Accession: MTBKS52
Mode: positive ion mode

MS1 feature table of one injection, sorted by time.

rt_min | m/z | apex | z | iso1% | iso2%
0.83 | 336.956 | 3.6e1 | - | - | -
0.83 | 116.037 | 3.0e1 | - | - | -
0.86 | 127.043 | 2.1e1 | - | - | -
0.86 | 169.059 | 1.6e1 | - | - | -
0.86 | 279.043 | 9.5e0 | - | - | -
0.87 | 177.066 | 3.2e1 | - | - | -
0.93 | 120.069 | 2.2e1 | - | - | -
0.94 | 708.239 | 3.6e1 | - | - | -
0.94 | 115.043 | 3.5e1 | - | - | -
0.94 | 1228.387 | 2.3e1 | - | - | -
0.95 | 364.083 | 3.9e1 | - | - | -
0.95 | 1225.897 | 3.1e1 | - | - | -
0.96 | 136.063 | 3.7e1 | - | - | -
0.96 | 1750.072 | 3.2e1 | - | - | -
0.96 | 541.639 | 2.4e1 | - | - | -
0.96 | 370.095 | 1.9e1 | - | - | -
0.98 | 775.143 | 3.1e1 | - | - | -
0.98 | 175.121 | 2.2e1 | - | - | -
0.98 | 843.158 | 1.7e1 | - | - | -
0.99 | 805.192 | 3.0e1 | - | - | -
0.99 | 740.160 | 2.4e1 | - | - | -
1.00 | 264.029 | 2.2e1 | - | - | -
1.00 | 537.098 | 1.3e1 | - | - | -
1.00 | 463.071 | 1.2e1 | - | - | -
1.00 | 294.008 | 1.1e1 | - | - | -
1.01 | 495.022 | 3.4e1 | - | - | -
1.01 | 487.055 | 1.6e1 | - | - | -
1.01 | 343.137 | 1.5e1 | - | - | -
1.01 | 807.186 | 8.1e0 | - | - | -
1.01 | 177.964 | 5.1e0 | - | - | -
1.02 | 889.046 | 1.3e1 | - | - | -
1.03 | 115.044 | 1.4e1 | - | - | -
1.04 | 306.012 | 2.0e1 | - | - | -
1.04 | 354.108 | 1.2e1 | - | - | -
1.06 | 265.031 | 2.0e1 | - | - | -
1.06 | 230.989 | 9.1e0 | - | - | -
1.07 | 277.032 | 3.9e1 | - | - | -
1.07 | 138.060 | 1.7e1 | - | - | -
1.07 | 116.040 | 8.1e0 | - | - | -
1.07 | 105.115 | 5.1e0 | - | - | -
1.07 | 189.046 | 1.7e1 | - | - | -
1.07 | 128.956 | 1.1e1 | - | - | -
1.07 | 174.077 | 5.1e0 | - | - | -
1.08 | 175.135 | 8.2e0 | - | - | -
1.08 | 101.025 | 8.1e0 | - | - | -
1.09 | 205.956 | 1.9e1 | - | - | -
1.09 | 394.001 | 1.6e1 | - | - | -
1.10 | 157.018 | 2.3e1 | - | - | -
1.10 | 321.968 | 2.0e1 | - | - | -
1.11 | 322.976 | 2.4e1 | - | - | -
1.11 | 319.980 | 8.1e0 | - | - | -
1.12 | 265.020 | 2.3e1 | - | - | -
1.12 | 363.011 | 2.0e1 | - | - | -
1.12 | 113.966 | 1.5e1 | - | - | -
1.12 | 102.057 | 1.1e1 | - | - | -
1.12 | 333.976 | 1.1e1 | - | - | -
1.12 | 261.052 | 2.6e1 | - | - | -
1.12 | 531.070 | 2.2e1 | - | - | -
1.12 | 230.994 | 1.0e1 | - | - | -
1.12 | 111.043 | 1.0e1 | - | - | -
1.12 | 318.014 | 5.1e0 | - | - | -
1.13 | 139.043 | 1.8e1 | - | - | -
1.14 | 129.020 | 9.1e0 | - | - | -
1.14 | 102.094 | 7.1e0 | - | - | -
1.16 | 433.024 | 1.1e1 | - | - | -
1.16 | 131.049 | 7.5e0 | - | - | -
1.16 | 489.186 | 6.1e0 | - | - | -
1.18 | 141.963 | 2.8e1 | 1 | 18 | -
1.19 | 113.969 | 2.0e1 | - | - | -
1.19 | 130.972 | 1.4e1 | - | - | -
1.19 | 114.973 | 9.1e0 | - | - | -
1.19 | 134.043 | 9.1e0 | - | - | -
1.19 | 476.162 | 8.1e0 | - | - | -
1.20 | 127.043 | 2.2e1 | - | - | -
1.20 | 143.965 | 9.1e0 | - | - | -
1.21 | 495.032 | 2.1e1 | - | - | -
1.21 | 490.185 | 1.0e1 | - | - | -
1.21 | 314.976 | 6.9e0 | - | - | -
1.21 | 106.056 | 3.0e0 | - | - | -
1.22 | 130.052 | 3.4e1 | - | - | -
1.22 | 117.945 | 6.1e0 | - | - | -
1.23 | 277.108 | 3.2e1 | - | - | -
1.23 | 264.029 | 8.7e0 | - | - | -
1.23 | 149.071 | 6.1e0 | - | - | -
1.24 | 101.023 | 1.0e1 | - | - | -
1.24 | 119.101 | 4.1e0 | - | - | -
1.25 | 281.065 | 9.1e0 | - | - | -
1.25 | 739.174 | 5.1e0 | - | - | -
1.25 | 116.045 | 3.0e0 | - | - | -
1.26 | 275.999 | 3.7e1 | - | - | -
1.26 | 152.058 | 2.5e1 | - | - | -
1.26 | 233.976 | 7.1e0 | - | - | -
1.26 | 366.121 | 5.1e0 | - | - | -
1.27 | 260.975 | 8.1e0 | - | - | -
1.27 | 186.968 | 7.1e0 | - | - | -
1.28 | 460.214 | 3.7e1 | - | - | -
1.28 | 130.967 | 2.1e1 | - | - | -
1.28 | 114.974 | 8.1e0 | - | - | -
1.29 | 273.981 | 1.3e1 | - | - | -
1.29 | 440.048 | 6.1e0 | - | - | -
